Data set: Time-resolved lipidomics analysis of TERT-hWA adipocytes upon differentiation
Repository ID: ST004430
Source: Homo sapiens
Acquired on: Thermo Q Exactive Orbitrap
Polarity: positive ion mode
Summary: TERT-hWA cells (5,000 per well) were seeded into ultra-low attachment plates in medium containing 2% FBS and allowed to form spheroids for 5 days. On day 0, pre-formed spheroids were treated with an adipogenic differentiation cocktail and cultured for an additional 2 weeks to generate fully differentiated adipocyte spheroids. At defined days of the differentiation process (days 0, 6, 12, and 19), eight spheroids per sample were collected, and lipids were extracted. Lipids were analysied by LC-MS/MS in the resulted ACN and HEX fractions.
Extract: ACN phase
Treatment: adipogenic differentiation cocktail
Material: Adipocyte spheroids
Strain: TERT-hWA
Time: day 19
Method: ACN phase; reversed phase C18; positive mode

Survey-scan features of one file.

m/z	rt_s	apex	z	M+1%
293.173	304	3.3e4	-	-
406.330	307	1.7e5	-	-
384.348	307	1.7e5	1	26
927.503	307	5.9e4	1	68
906.574	307	4.0e4	-	-
955.498	307	3.9e4	-	-
514.876	307	3.6e4	-	-
332.916	307	3.2e4	-	-
381.341	307	3.2e4	-	-
538.801	307	2.6e4	-	-
260.150	307	2.6e4	-	-
340.394	309	8.4e4	-	-
377.269	309	6.9e4	-	-
406.352	309	5.4e4	-	-
508.378	309	4.2e4	-	-
399.251	312	6.2e4	-	-
818.781	312	3.6e4	-	-
339.288	312	3.5e4	-	-
375.067	312	3.4e4	-	-
911.529	312	3.4e4	-	-
480.158	312	2.8e4	-	-
362.363	315	9.1e4	-	-
374.327	315	5.4e4	-	-
362.327	315	5.0e4	-	-
430.409	315	5.0e4	-	-
776.808	315	4.1e4	-	-
479.386	315	4.0e4	-	-
672.527	315	2.9e4	-	-
319.285	315	2.9e4	-	-
317.305	317	1.2e5	-	-
466.329	317	7.0e4	-	-
709.826	317	3.0e4	-	-
472.379	320	1.8e5	-	-
444.324	320	6.7e4	-	-
538.388	320	4.6e4	-	-
317.886	320	4.0e4	-	-
510.393	320	3.9e4	-	-
331.224	320	3.5e4	-	-
450.379	320	3.2e4	-	-
399.178	320	2.8e4	-	-
657.227	323	1.7e5	-	-
399.267	323	4.3e4	-	-
752.791	323	4.2e4	-	-
251.201	323	3.1e4	-	-
427.246	323	2.8e4	-	-
568.479	325	1.9e5	-	-
708.821	325	5.1e4	-	-
470.812	325	4.7e4	-	-
392.266	325	4.7e4	-	-
299.147	325	3.8e4	-	-
307.304	325	3.0e4	-	-
330.264	325	3.0e4	-	-
538.800	328	4.2e4	-	-
298.347	328	4.0e4	-	-
480.390	328	3.8e4	-	-
337.314	328	3.3e4	-	-
326.254	328	3.3e4	-	-
524.453	331	1.7e5	-	-
328.321	331	1.4e5	-	-
473.382	331	6.9e4	-	-
259.206	331	4.4e4	-	-
408.333	331	3.5e4	-	-
406.244	333	3.5e4	-	-
391.264	336	1.0e5	-	-
413.244	336	6.1e4	-	-
401.342	336	4.7e4	-	-
464.395	336	4.0e4	-	-
251.164	336	4.0e4	-	-
480.426	339	1.3e5	-	-
373.070	339	4.1e4	-	-
378.213	339	3.6e4	-	-
504.859	341	1.5e5	-	-
494.830	341	1.0e5	-	-
478.353	341	1.0e5	-	-
473.322	341	6.5e4	-	-
798.590	341	6.4e4	-	-
524.395	341	6.0e4	-	-
364.234	341	5.8e4	-	-
261.149	341	5.7e4	-	-
552.789	341	5.3e4	-	-
502.411	341	4.9e4	-	-
420.260	341	4.4e4	-	-
404.264	341	4.1e4	-	-
563.822	341	3.1e4	-	-
481.256	344	1.4e5	-	-
300.217	344	1.3e5	-	-
426.842	344	1.2e5	-	-
563.371	344	1.1e5	-	-
532.392	344	1.1e5	1	39
420.369	344	1.1e5	-	-
391.251	344	7.2e4	-	-
286.908	344	6.9e4	-	-
352.233	344	6.0e4	-	-
436.303	344	5.9e4	-	-
392.267	344	5.3e4	-	-
304.212	344	5.1e4	-	-
390.249	344	4.3e4	-	-
468.816	344	4.2e4	-	-
360.238	344	4.0e4	-	-
292.212	344	3.9e4	-	-
310.913	344	3.9e4	-	-
436.871	347	1.8e5	-	-
290.867	347	1.6e5	-	-
436.400	347	1.2e5	-	-
546.408	347	1.2e5	-	-
496.827	347	4.5e4	-	-
336.238	347	4.5e4	-	-
507.369	347	4.3e4	-	-
486.798	347	3.7e4	-	-
294.264	347	3.5e4	-	-
418.810	347	3.4e4	-	-
564.815	347	3.2e4	-	-
444.405	349	1.3e5	-	-
472.436	349	1.2e5	-	-
430.390	349	1.0e5	-	-
458.421	349	9.6e4	-	-
465.299	349	6.0e4	-	-
310.223	349	4.0e4	-	-
495.834	349	3.4e4	-	-
290.160	349	3.3e4	-	-
283.191	349	2.9e4	-	-
253.216	349	2.8e4	-	-
318.228	352	6.3e4	-	-
385.874	352	4.5e4	-	-
401.342	355	1.6e5	-	-
860.667	355	8.1e4	-	-
360.851	355	6.1e4	-	-
541.451	355	3.6e4	-	-
282.835	355	3.5e4	-	-
442.827	355	2.8e4	-	-
478.336	358	1.1e5	-	-
405.300	358	8.4e4	-	-
548.829	358	8.3e4	-	-
359.254	358	5.2e4	-	-
491.349	358	3.9e4	-	-
278.269	358	3.8e4	-	-
546.343	360	1.2e5	-	-
562.818	360	8.4e4	-	-
427.283	360	6.0e4	-	-
1131.618	360	5.3e4	-	-
1103.623	360	5.0e4	-	-
766.779	360	4.4e4	-	-
519.361	363	1.5e5	1	36
518.376	363	8.4e4	-	-
630.805	363	6.6e4	-	-
698.793	363	6.1e4	-	-
832.579	363	3.7e4	-	-
376.342	363	3.7e4	-	-
567.322	366	1.6e5	1	38
412.854	366	1.0e5	-	-
478.411	366	6.6e4	-	-
871.562	366	6.5e4	1	56
708.821	366	5.9e4	-	-
583.296	366	5.2e4	-	-
506.210	366	4.8e4	-	-
371.102	366	4.4e4	-	-
702.537	366	3.6e4	-	-
504.322	366	3.1e4	-	-
672.778	366	2.9e4	-	-
902.754	366	2.9e4	-	-
955.570	368	7.1e4	-	-
576.845	368	3.5e4	-	-
377.327	368	3.4e4	-	-
421.372	368	2.9e4	-	-
732.552	368	2.9e4	-	-
490.345	371	1.0e5	-	-
326.254	371	3.6e4	-	-
302.233	371	3.6e4	-	-
886.769	371	3.5e4	-	-
330.264	371	2.9e4	-	-
730.246	374	1.8e5	1	55
566.177	374	3.6e4	-	-
962.636	376	1.6e5	1	73
522.312	376	8.7e4	-	-
967.592	379	1.2e5	1	61
990.668	379	6.2e4	-	-
317.886	379	3.9e4	-	-
964.785	379	3.4e4	-	-
404.265	379	2.9e4	-	-
831.575	382	6.1e4	-	-
271.227	382	3.4e4	-	-
352.103	382	3.2e4	-	-
748.549	384	6.3e4	-	-
776.808	384	4.4e4	1	75
536.803	384	4.1e4	-	-
280.212	384	2.9e4	-	-
640.537	387	7.9e4	-	-
482.325	387	4.3e4	-	-
462.147	387	4.2e4	-	-
746.534	387	4.1e4	-	-
604.791	387	3.9e4	-	-
564.816	387	3.2e4	-	-
349.061	387	3.1e4	-	-
350.988	389	3.1e4	-	-
531.312	392	1.4e5	-	-
596.510	392	6.6e4	-	-
537.395	392	6.0e4	-	-
421.321	392	5.6e4	-	-
330.228	392	3.2e4	-	-
368.872	395	2.8e4	-	-
